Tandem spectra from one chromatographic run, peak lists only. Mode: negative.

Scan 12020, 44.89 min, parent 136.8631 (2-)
136.863|10000, 92.977|1392, 59.013|1279, 94.980|140, 93.035|129, 109.030|100, 131.838|74, 132.826|69, 157.277|64, 106.534|64

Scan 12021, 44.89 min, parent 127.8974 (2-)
127.897|10000, 86.025|219, 58.029|117, 102.690|107, 124.658|103, 78.906|101, 57.034|99, 100.040|97, 135.264|97, 120.674|95

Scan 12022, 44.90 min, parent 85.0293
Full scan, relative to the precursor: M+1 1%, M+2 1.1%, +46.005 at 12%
85.029|10000, 68.956|935, 60.352|881, 50.258|762, 55.488|742, 82.474|728, 73.479|713, 60.284|642

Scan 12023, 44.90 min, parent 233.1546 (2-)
233.155|10000, 59.013|872, 141.002|653, 108.022|419, 214.914|147, 227.813|120, 166.583|109, 165.721|109, 184.056|102, 171.850|95

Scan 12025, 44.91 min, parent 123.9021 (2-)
123.902|10000, 74.105|73

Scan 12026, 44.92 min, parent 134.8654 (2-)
134.865|10000, 135.045|143, 135.031|106, 135.051|100

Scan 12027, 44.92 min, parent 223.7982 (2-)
123.902|10000, 125.900|8804, 223.798|2859, 126.056|313

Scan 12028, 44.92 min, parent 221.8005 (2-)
123.902|10000, 221.801|1262

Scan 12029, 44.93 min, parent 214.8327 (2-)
114.936|10000, 116.935|5918, 125.900|2401, 123.902|1860, 214.833|1226, 122.894|389, 126.056|201, 59.013|181, 186.898|171, 168.888|136

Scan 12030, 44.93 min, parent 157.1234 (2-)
157.123|10000, 112.923|5532, 59.013|779, 57.975|499, 113.097|435, 139.076|358, 113.061|299, 141.891|243, 161.687|236, 149.834|213

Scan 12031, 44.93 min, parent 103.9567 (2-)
103.957|10000, 88.573|256, 110.627|254, 109.575|250, 123.916|247, 76.001|246, 95.677|233, 79.752|232, 52.468|229, 93.345|229

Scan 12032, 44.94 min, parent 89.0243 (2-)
89.024|10000, 91.633|545, 59.013|513, 79.304|464, 82.731|457, 91.026|457, 106.713|410, 99.184|407, 58.793|406, 64.938|384

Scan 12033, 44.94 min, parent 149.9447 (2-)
105.955|10000, 133.016|1046, 149.945|335, 105.404|120, 85.437|109, 103.759|108, 65.498|105

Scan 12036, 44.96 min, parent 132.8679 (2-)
132.868|10000, 132.930|175

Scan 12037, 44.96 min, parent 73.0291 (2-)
73.029|10000, 63.837|84, 55.341|81, 75.958|78, 82.996|77, 59.356|74, 69.785|71, 58.380|67, 52.092|67

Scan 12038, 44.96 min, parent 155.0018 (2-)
139.892|10000, 59.013|5195, 111.082|2718, 95.050|2496, 73.029|2442, 141.651|2377, 68.776|2235, 109.120|2208, 111.046|2194, 145.363|2174

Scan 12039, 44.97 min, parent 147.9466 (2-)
103.957|10000, 147.946|467, 59.013|203, 91.633|108

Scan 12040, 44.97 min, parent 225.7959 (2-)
125.900|10000, 127.897|3000, 123.902|2498, 225.796|2368

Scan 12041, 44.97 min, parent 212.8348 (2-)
114.936|10000, 123.902|2932, 212.835|1171, 169.124|152, 148.821|111

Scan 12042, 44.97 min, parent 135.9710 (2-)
135.971|10000, 80.965|699, 105.960|374, 109.942|136, 128.407|82, 79.094|77, 98.635|77, 70.206|76, 62.522|73, 60.764|70

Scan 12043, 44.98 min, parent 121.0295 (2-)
121.030|10000, 78.967|184, 93.034|160, 61.988|139, 96.977|113, 115.165|109, 62.794|108, 69.047|104, 67.944|99, 78.257|97

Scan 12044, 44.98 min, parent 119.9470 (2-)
61.988|10000, 119.947|368, 77.969|174, 79.957|134, 76.970|125

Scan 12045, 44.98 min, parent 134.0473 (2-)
134.047|10000, 107.036|840, 128.014|141, 141.493|141, 119.554|123, 83.122|122, 114.408|118, 59.502|116, 79.137|115, 146.490|115

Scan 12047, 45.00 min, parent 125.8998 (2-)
125.900|10000, 125.929|387

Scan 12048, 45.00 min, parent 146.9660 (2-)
61.988|10000, 57.975|309, 146.966|102

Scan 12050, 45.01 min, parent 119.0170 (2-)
119.017|10000, 76.970|3860, 94.981|1223, 101.006|390, 60.975|293, 117.001|114, 61.988|113, 79.232|63, 73.029|62, 112.495|58

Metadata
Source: Mus musculus
Instrument: Thermo Exactive Plus Orbitrap
Treatment: cystine starvation
Genotype: wild type
Time: 9 h
Material: bone marrow-derived macrophages
Method: HILIC, negative mode
Run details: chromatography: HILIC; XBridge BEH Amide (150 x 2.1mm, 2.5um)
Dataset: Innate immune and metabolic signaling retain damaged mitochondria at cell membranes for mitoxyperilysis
